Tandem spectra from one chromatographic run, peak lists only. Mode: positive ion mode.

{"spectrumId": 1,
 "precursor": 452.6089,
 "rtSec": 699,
 "mz": [295.927,385.348,145.046,381.469,159.036,387.033,372.357,429.377,436.658,206.181],
 "intensity": [999,845,787,787,768,749,711,711,711,615]}

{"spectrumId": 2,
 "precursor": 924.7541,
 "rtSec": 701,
 "mz": [537.349,538.352,645.414,613.383,227.002,646.416,614.390,431.011,922.227,363.012,920.799,539.355,158.997,310.969,921.790,371.841,521.375,581.349,612.371,321.237,548.378,647.419,540.363,285.029,615.378,522.382,720.718,525.400,554.322,640.468,242.977,725.262,839.027,216.970,312.005,641.465],
 "intensity": [999,457,382,338,260,242,213,165,162,154,151,124,84,83,80,75,72,71,71,69,69,69,67,65,64,62,62,58,58,58,56,56,56,55,55,55]}

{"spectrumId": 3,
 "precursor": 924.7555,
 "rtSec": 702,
 "mz": [537.227,645.268,538.227,646.274,613.241,226.950,614.243,539.227,920.576,362.929,615.244,647.275,922.010,610.254,430.915,524.308,702.862,921.587,611.255,719.886,404.813,613.807,665.424,308.128,681.758,919.581,156.983,381.920,555.236,570.251,657.433,506.312,580.256,609.235,227.960,552.251],
 "intensity": [999,822,466,339,299,247,246,241,149,139,111,109,107,96,76,74,72,72,64,64,63,59,58,57,57,57,55,55,55,55,55,54,54,54,53,53]}

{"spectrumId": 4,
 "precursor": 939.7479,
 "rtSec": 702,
 "mz": [629.234,226.949,630.236,514.226,362.925,158.963,770.854,570.219,430.918,573.238,553.212,558.212,662.261,631.260,498.895,617.269,557.267,566.886,937.541,294.939,543.106,494.564,524.837,346.238,702.865,758.331,136.112,323.142,369.056,491.211,499.435,598.224,911.554,469.235,575.457,613.427],
 "intensity": [999,534,414,311,292,274,214,200,191,182,175,170,168,152,150,140,138,136,124,122,120,117,117,115,113,113,110,110,110,110,110,110,110,108,108,108]}

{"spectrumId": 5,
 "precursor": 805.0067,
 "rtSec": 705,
 "mz": [226.948,430.916,158.964,362.926,566.891,360.234,545.424,802.695,429.371,741.533,702.870,635.879,333.219,363.219,276.989,419.377,391.290,290.222,146.116,496.573,788.597,228.961,542.371,548.342,758.575,770.869,175.119,335.213,386.219,244.922,396.977,138.025,247.160,404.294,672.425,236.167],
 "intensity": [999,432,246,233,213,157,155,148,137,130,128,125,123,123,116,116,112,110,107,105,103,99,99,99,99,96,94,94,94,92,92,90,90,87,87,85]}

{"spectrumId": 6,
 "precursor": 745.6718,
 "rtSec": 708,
 "mz": [709.379,693.352,741.537,226.949,494.565,517.349,270.974,251.161,389.793,518.358,135.010,216.926,566.954,158.965,519.359,371.166,429.234,742.638,310.916,244.060,267.097,347.900,362.932,374.652,710.378,743.559,217.082,227.951,232.866,235.137,349.133,440.856,675.523,425.150,200.949,253.888],
 "intensity": [999,251,185,183,153,151,129,113,113,104,103,103,101,96,96,94,94,92,90,89,89,89,85,85,85,85,82,82,80,80,80,78,78,77,75,75]}

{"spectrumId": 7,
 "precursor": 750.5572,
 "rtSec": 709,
 "mz": [709.383,711.383,710.384,712.382,226.954,430.917,693.351,362.928,494.568,747.842,746.549,747.544,713.380,518.355,694.347,711.501,477.261,471.436,394.348,523.385,611.902,242.927,480.894,748.865,529.004,433.024,475.936,636.451,262.147,263.124,283.901,341.313,709.206,333.084,501.395,516.968],
 "intensity": [999,534,429,140,124,91,69,61,49,47,43,38,35,34,32,32,31,28,28,28,28,26,26,26,25,25,25,25,24,24,24,24,24,23,23,23]}

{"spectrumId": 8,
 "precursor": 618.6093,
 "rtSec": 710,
 "mz": [250.143,226.951,149.096,584.887,244.116,615.542,447.895,572.412,582.421,270.984,120.930,541.448,584.415,604.457,197.135,577.408,158.963,616.556,252.877,415.954,135.056,318.115,435.861,550.459,573.379,339.195,477.326,489.080,548.472,580.400,320.216,431.919,378.154,585.884],
 "intensity": [999,627,539,445,437,437,394,350,350,335,321,321,321,321,314,306,299,299,292,292,284,277,277,277,277,270,270,270,270,270,263,263,255,255]}

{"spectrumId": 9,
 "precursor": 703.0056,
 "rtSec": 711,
 "mz": [430.914,226.950,362.926,498.902,566.892,158.964,431.915,699.980,699.499,701.454,432.917,294.941,698.981,701.403,227.953,567.752,670.472,95.089,669.404,446.768,330.989,299.224,663.097,216.928,634.873,296.357,363.843,562.444,669.962,498.709,681.449,700.621,228.108,284.099,292.955,631.497],
 "intensity": [999,519,440,301,205,188,140,96,90,82,79,66,63,59,54,49,46,44,39,38,38,37,36,35,35,34,34,34,33,33,33,33,31,31,31,31]}

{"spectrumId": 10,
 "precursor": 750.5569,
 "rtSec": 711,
 "mz": [709.378,710.387,711.382,226.950,712.388,709.469,158.960,713.372,430.910,362.928,654.327,657.865,568.478,653.318,278.900,262.160,256.964,667.753,747.579,242.933,498.900,197.986,695.395,557.866,496.573,656.421,714.692,340.917,369.345,401.291,450.346,231.096,664.825,200.954,456.839,258.295],
 "intensity": [999,505,479,247,230,121,113,99,92,84,71,71,70,64,62,61,60,58,58,57,57,56,56,55,53,53,52,51,51,51,51,49,49,48,47,45]}

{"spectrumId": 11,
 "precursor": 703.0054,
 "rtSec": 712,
 "mz": [430.915,226.951,362.926,566.888,158.962,498.899,431.909,699.488,294.941,432.914,265.960,698.986,633.434,700.521,701.455,420.881,699.999,700.975,634.873,228.952,500.902,631.492,500.866,669.699,635.888,363.932,158.884,428.935,701.395,669.972,401.251,699.586,268.963,320.873,432.876,448.250],
 "intensity": [999,716,535,344,238,184,173,119,117,76,75,67,65,58,58,54,52,52,51,50,49,49,49,48,47,46,45,44,42,39,37,37,36,36,36,36]}

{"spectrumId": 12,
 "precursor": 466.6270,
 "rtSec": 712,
 "mz": [464.514,430.911,357.159,264.971,235.134,464.314,197.211,431.783,242.283,399.185,228.099,123.913,463.293,265.954,226.951],
 "intensity": [999,685,616,604,569,569,511,500,488,488,453,441,418,406,372]}

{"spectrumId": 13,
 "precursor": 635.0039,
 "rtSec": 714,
 "mz": [226.950,362.926,158.965,430.915,227.957,498.909,500.917,369.349,633.428,294.943,431.911,121.037,182.033,193.122,172.138,98.014,164.149,88.006,513.450,632.673,242.927,268.214,550.979,522.190,598.899,632.475,430.494,631.563,266.288,633.124,147.113,282.314,320.866,363.921,370.359,388.860],
 "intensity": [999,681,452,406,117,114,113,107,93,91,86,75,75,75,70,63,60,59,59,59,58,58,58,56,55,55,54,54,52,52,51,51,51,51,50,50]}

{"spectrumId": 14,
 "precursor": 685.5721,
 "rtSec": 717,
 "mz": [226.951,430.919,475.376,549.456,683.415,682.416,228.938,363.931,583.578,566.888,155.146,362.923,147.163,683.618,362.959,599.867,682.692,200.953,232.775,353.089,634.880,683.701,235.137,294.936,302.891,378.910,529.128,566.452,650.910,175.124,406.192],
 "intensity": [999,556,422,413,402,368,353,353,318,303,288,283,278,278,273,263,258,253,253,248,248,248,238,238,238,238,238,238,238,229,229]}

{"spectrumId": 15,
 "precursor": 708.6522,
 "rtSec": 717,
 "mz": [663.451,551.325,495.264,496.271,664.452,439.198,552.329,705.485,495.566,607.394,226.950,608.404,146.117,105.078,268.965,243.939,706.149,497.266,705.659,440.208,706.485,364.932,640.433,184.060,99.010,232.089,337.241,441.232,575.427,352.144,384.133,497.322,519.227,678.962,52.957,158.961],
 "intensity": [999,986,955,894,699,597,470,436,266,219,210,207,204,189,179,176,176,164,164,158,158,151,151,148,145,145,145,145,145,139,139,139,139,136,130,130]}

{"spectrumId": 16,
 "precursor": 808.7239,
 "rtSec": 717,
 "mz": [146.116,806.607,147.118,226.950,150.132,361.233,583.370,147.087,146.033,360.237,149.111,161.038,558.422,676.916,372.974,251.159,567.917,185.136,404.942,430.921,158.962,391.276,770.956,339.107,624.807,259.086,660.461,804.731,165.089,363.231,521.252,523.585,301.234,378.920,409.133,421.821],
 "intensity": [999,176,141,107,92,82,65,60,57,57,56,56,56,56,55,52,51,50,50,50,47,47,47,46,46,45,45,45,44,44,44,44,43,43,43,43]}

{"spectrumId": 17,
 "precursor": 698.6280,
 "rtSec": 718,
 "mz": [226.950,430.913,566.890,362.927,634.876,498.898,294.936,158.962,630.396,696.668,400.254,413.176,497.304,376.326,563.477,459.257,561.853,312.303,229.278,589.298,661.385,289.236,299.220,664.454,679.465,467.310,669.465,694.618,383.224,439.153,458.319,531.359,608.407,696.581,467.372,235.129],
 "intensity": [999,430,380,258,251,228,163,148,120,120,97,95,95,94,92,82,80,79,77,77,77,75,75,73,71,69,67,67,65,65,65,65,65,64,62,60]}

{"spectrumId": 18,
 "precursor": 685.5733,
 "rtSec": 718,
 "mz": [685.438],
 "intensity": [999]}

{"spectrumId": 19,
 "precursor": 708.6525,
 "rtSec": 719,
 "mz": [663.453,495.266,664.457,551.328,496.268,439.200,607.391,552.332,665.460,226.951,609.396,608.397,705.480,467.365,440.207,497.268,706.499,705.539,498.908,553.351,251.172,378.894,383.138,706.127,327.083,362.928,384.139,472.896,707.127,575.118,687.455,174.937,351.059,620.433,692.983,463.357],
 "intensity": [999,859,459,373,281,225,203,154,94,87,86,73,72,66,54,51,51,49,42,38,36,36,35,34,33,33,33,33,33,32,32,30,30,29,29,28]}

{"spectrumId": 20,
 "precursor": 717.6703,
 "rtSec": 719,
 "mz": [489.352,226.951,251.161,257.206,158.963,447.899,489.529,583.876,517.346,408.969,502.038,179.139,243.098,426.148,243.175,514.875,703.864,576.610,115.108,310.180,97.100,243.945,378.232,639.915,180.142,599.385,646.638,107.966,352.907,407.180,498.272,627.268,663.532,678.507,362.919,511.859],
 "intensity": [999,567,524,332,284,252,244,244,236,228,228,212,208,208,204,200,200,192,188,188,180,180,180,180,176,172,168,164,164,160,160,160,160,160,156,156]}

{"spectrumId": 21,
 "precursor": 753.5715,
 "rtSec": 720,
 "mz": [685.433,686.436,709.378,711.380,710.380,687.439,158.964,712.373,226.950,753.575,362.927,751.517,417.308,635.876,694.341,699.135,696.342,648.394,253.061,309.108,459.227,511.543,707.135,343.128,430.909,441.291,478.953,495.574,598.892,615.856,243.942,664.423,689.448,388.941,524.847,624.777],
 "intensity": [999,606,335,326,280,203,151,92,73,62,59,58,56,54,54,54,52,50,47,47,46,45,44,43,42,42,42,42,42,42,41,41,41,40,40,40]}

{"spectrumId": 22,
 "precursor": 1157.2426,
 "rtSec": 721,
 "mz": [494.564,495.569,226.952,498.901,496.564,430.912,566.898,686.441,362.930,685.443,288.225,495.660,728.788,158.969,227.954,164.116,472.897,494.479,1038.352,495.858,453.187,174.937,730.965,113.103,358.208,494.313,749.520,1092.704,398.826,498.489,498.965,706.574,363.922,491.375,644.993,866.630],
 "intensity": [999,462,234,167,161,150,84,70,65,63,60,60,51,49,48,47,47,46,46,45,44,43,42,41,41,41,41,41,40,40,40,40,39,39,39,39]}

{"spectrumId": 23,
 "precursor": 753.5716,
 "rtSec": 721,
 "mz": [685.434,686.436,709.376,711.380,687.439,710.384,226.951,712.375,726.453,653.315,686.526,371.167,751.519,566.926,564.630,294.937,429.342,684.157,542.915,447.895,498.892,685.568,687.267,484.842,552.338,657.313,515.294,617.408,688.443,703.450,94.063,536.426,198.117,265.963,457.838,465.221],
 "intensity": [999,446,384,243,157,143,73,71,67,63,63,56,49,45,45,44,43,42,41,40,40,40,40,39,39,39,38,38,38,38,38,38,37,36,36,36]}

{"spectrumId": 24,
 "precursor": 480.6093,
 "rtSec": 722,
 "mz": [256.260,228.232,345.125,478.551,478.496,257.261,226.952,478.387,420.934,221.150,410.656,477.048,411.116,200.204,341.357,441.307,451.461,284.300,393.132,477.426,462.213,465.698,258.266,277.171,354.377,371.171,312.317,478.189],
 "intensity": [999,765,394,378,371,363,356,356,348,341,341,333,318,310,310,310,310,303,303,303,288,288,265,265,265,242,219,212]}

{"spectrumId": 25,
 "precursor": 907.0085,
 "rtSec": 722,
 "mz": [226.949,634.877,770.854,158.960,702.871,430.919,903.598,362.924,902.579,241.179,566.883,635.884,227.953,242.925,838.833,686.439,327.047,624.275,200.950,243.159,249.151,314.246,583.372,758.542,246.129,567.882,431.905,540.245,591.256,839.235,381.291,426.222,460.884,485.245,574.556,92.006],
 "intensity": [999,374,356,344,288,258,208,204,182,170,164,150,144,144,140,124,118,116,104,102,100,98,98,92,90,90,88,88,88,88,86,86,86,86,86,84]}

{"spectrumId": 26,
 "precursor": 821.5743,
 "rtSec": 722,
 "mz": [685.435,686.436,687.440,226.951,362.926,161.105,430.917,242.288,161.076,279.186,639.069,163.146,158.096,162.131,498.891,359.233,281.932,284.904,294.940,380.242,556.855,427.245,498.272,651.860,166.159,329.249,691.511,819.581,197.074,490.996,717.486,805.612,819.703,635.447,163.121,343.228],
 "intensity": [999,487,165,164,122,111,94,82,76,73,71,68,65,65,65,63,62,62,62,62,62,60,60,60,59,59,59,59,58,58,58,58,58,56,55,55]}

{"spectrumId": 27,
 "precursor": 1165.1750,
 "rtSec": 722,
 "mz": [685.434,686.441,226.949,498.901,687.438,362.922,430.913,167.068,294.951,743.230,772.869,860.665,502.465,770.868,804.838,702.402,684.033,688.432,898.798,489.872,627.043,686.111,353.871,465.226,506.528,513.309,634.870,667.273,762.833,209.073,556.851,685.621,686.533,703.446,364.932,420.887],
 "intensity": [999,824,415,321,259,245,193,119,115,103,93,93,92,92,92,90,88,88,88,86,86,86,84,84,84,84,84,84,84,82,82,82,82,82,80,80]}

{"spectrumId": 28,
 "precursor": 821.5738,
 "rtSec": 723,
 "mz": [685.437,686.437,226.950,687.442,362.929,118.128,297.197,792.546,216.927,345.356,271.005,552.957,431.912,314.132,407.293,163.122,162.116,227.958,243.083,294.936,515.432,591.423,157.103,816.632,135.082,164.142,326.925,391.291,688.434,158.966,331.225,240.064,708.991,819.548,821.577,379.918],
 "intensity": [999,395,169,155,88,86,82,81,78,78,76,76,73,72,72,70,67,67,66,64,64,64,63,63,61,60,60,60,60,58,58,57,57,57,57,55]}

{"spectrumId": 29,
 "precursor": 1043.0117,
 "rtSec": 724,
 "mz": [227.005,363.012,907.046,771.034,431.018,295.008,703.037,975.056,383.365,839.031,567.024,772.048,685.599,432.024,840.054,84.005,228.008,272.808,704.074,242.979,635.027,705.078,912.509,766.005,218.156,243.842,873.047,971.025,340.319,499.018,890.774,941.545,271.049,381.382,382.463,743.717],
 "intensity": [999,550,429,419,401,298,256,218,195,189,159,151,141,135,117,115,113,107,107,103,103,103,103,101,99,97,95,95,93,93,93,93,91,91,91,91]}

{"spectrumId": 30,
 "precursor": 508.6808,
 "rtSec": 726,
 "mz": [439.262,506.682,371.250,111.139,381.273,46.049,253.977,363.910,505.932,363.019,159.001,453.906,439.045,440.251,506.447,332.895,284.357,306.968],
 "intensity": [999,878,698,626,553,529,529,529,505,482,470,470,457,445,445,433,397,385]}

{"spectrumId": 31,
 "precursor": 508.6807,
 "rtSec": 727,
 "mz": [270.316,226.956,371.161,256.269,466.497,465.519,505.817,389.176,505.312,371.052,297.338,216.918,228.102,228.227,304.898,506.561,444.432,362.930,502.252,158.967,254.281,257.276,439.146,414.250,438.186,306.901,357.768,506.392,255.307,305.181,464.522,479.067,506.528,366.954,373.169,462.043],
 "intensity": [999,922,853,638,577,491,491,465,465,448,439,431,422,422,414,414,405,388,379,370,370,370,370,362,362,353,353,353,336,327,327,327,327,319,319,319]}

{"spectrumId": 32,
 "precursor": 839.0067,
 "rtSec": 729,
 "mz": [226.949,566.887,702.862,430.912,362.927,498.899,634.875,158.962,173.079,227.954,704.920,175.150,294.937,567.897,690.675,175.129,318.129,411.310,656.808,675.726,387.224,568.889,177.070,499.902,770.858,614.351,635.874,424.318,703.831,836.848,517.868,357.151,360.238,239.124,343.261,575.435],
 "intensity": [999,441,340,263,215,164,162,157,153,93,76,70,70,69,63,62,62,62,62,59,58,58,57,57,56,53,53,52,52,52,51,50,50,48,48,47]}

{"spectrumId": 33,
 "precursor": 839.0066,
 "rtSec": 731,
 "mz": [226.950,702.865,430.911,566.885,634.871,158.964,498.904,770.853,362.920,294.936,635.883,431.917,757.543,703.862,567.891,147.995,454.870,835.589,432.918,492.381,704.955,176.110,555.160,837.142,228.956,813.537,227.950,456.837,200.953,207.107,411.237,500.891,769.547,120.977,544.986,771.851],
 "intensity": [999,307,295,259,256,252,172,141,139,118,62,61,61,58,57,56,56,54,53,53,52,50,50,50,48,48,47,46,45,45,45,45,45,44,43,43]}

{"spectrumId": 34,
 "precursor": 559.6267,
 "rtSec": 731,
 "mz": [253.795,51.023,529.315,557.493,461.956,172.114,430.909,185.136,185.900,557.338,357.199,254.112,422.896,425.125,543.575,557.446,557.084,270.922,345.779,558.081,226.952],
 "intensity": [999,904,872,872,792,698,698,666,666,666,650,634,634,634,634,619,587,555,555,555,476]}

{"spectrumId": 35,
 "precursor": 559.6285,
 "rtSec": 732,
 "mz": [352.977,557.574,421.696,173.190,227.008,199.000,541.590,466.118,556.551,218.982,387.351,420.986,557.494,235.180,359.258,363.003,286.991,271.960,425.231,488.989,431.016,517.465,354.971,493.229,216.974,497.527,552.209],
 "intensity": [999,700,639,510,489,480,470,440,430,420,420,420,420,400,390,390,380,370,370,370,360,360,350,340,320,300,270]}

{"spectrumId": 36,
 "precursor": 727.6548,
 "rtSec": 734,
 "mz": [685.761,686.763,687.768,227.057,686.656,725.874,525.074,642.780,688.764,686.882,726.015,703.816,409.300,421.076,686.111,321.021,661.843,119.146,471.958,657.696,613.646,159.049,457.059,526.096,556.772,669.938,704.771,229.053,363.091,485.590,721.512,671.304,689.762,724.919,725.782,685.617],
 "intensity": [999,562,105,70,29,24,19,18,17,16,16,16,15,15,15,14,14,14,14,14,14,13,13,13,13,13,13,12,12,12,12,12,12,12,12,12]}

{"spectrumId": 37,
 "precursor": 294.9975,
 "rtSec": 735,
 "mz": [159.000,227.003,160.166,158.969,91.001,293.312,228.009,271.264,293.201,227.077,234.131,140.001,161.167,160.003,229.004],
 "intensity": [999,455,127,85,79,79,77,74,71,68,68,57,56,54,54]}

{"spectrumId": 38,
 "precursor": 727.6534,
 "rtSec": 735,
 "mz": [685.599,686.602,687.603,688.604,227.002,725.701,703.599,685.818,641.607,686.232,252.934,685.753,686.779,244.992,364.013,592.941,146.152,422.972,366.995,122.090,385.973,359.364,375.681,688.480,299.270,171.104,403.013,689.603,320.939,431.070,723.795,665.586,341.272,448.262,481.304,558.345],
 "intensity": [999,594,116,51,41,27,27,23,21,20,20,19,19,18,18,18,17,17,17,17,16,16,15,15,15,14,14,14,14,14,14,13,13,13,13,13]}

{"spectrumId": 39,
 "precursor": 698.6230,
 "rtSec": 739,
 "mz": [226.950,430.912,362.926,158.963,566.893,563.470,602.384,634.864,514.924,115.142,294.938,423.015,696.013,249.141,513.304,227.955,291.923,356.966,146.125,308.922,310.176,573.541,498.901,499.908,207.956,635.873,368.984,639.839,423.338,431.921,383.653,408.872,608.412,697.095,364.936,627.117],
 "intensity": [999,622,297,199,194,105,91,91,89,87,84,83,83,79,79,78,78,75,73,70,67,67,65,65,64,64,62,62,60,60,59,59,59,59,57,57]}

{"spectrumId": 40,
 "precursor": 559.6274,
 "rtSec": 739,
 "mz": [557.437,226.949,352.893,330.849,354.890,243.177,516.507,216.919,235.097,420.889,430.906,526.849,291.154,354.968,229.793,497.414,543.324,519.426,521.428,524.356,159.961,265.246,362.930,422.882,557.535,308.929,372.870,420.782,431.922,445.367,557.371,557.490,367.342,204.062,353.062,556.455],
 "intensity": [999,935,769,761,507,500,492,483,459,436,412,404,388,372,365,365,365,357,349,349,341,333,333,333,325,317,317,317,317,317,317,317,309,301,301,301]}

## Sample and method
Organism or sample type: Cyanobacteria
MS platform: maXis
Study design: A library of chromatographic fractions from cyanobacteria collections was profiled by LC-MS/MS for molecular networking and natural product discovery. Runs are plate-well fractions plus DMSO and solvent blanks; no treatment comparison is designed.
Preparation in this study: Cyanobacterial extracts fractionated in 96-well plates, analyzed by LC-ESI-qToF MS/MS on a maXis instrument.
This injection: method: LC-ESI-qToF MS/MS, maXis
Title: Cyanobacteria
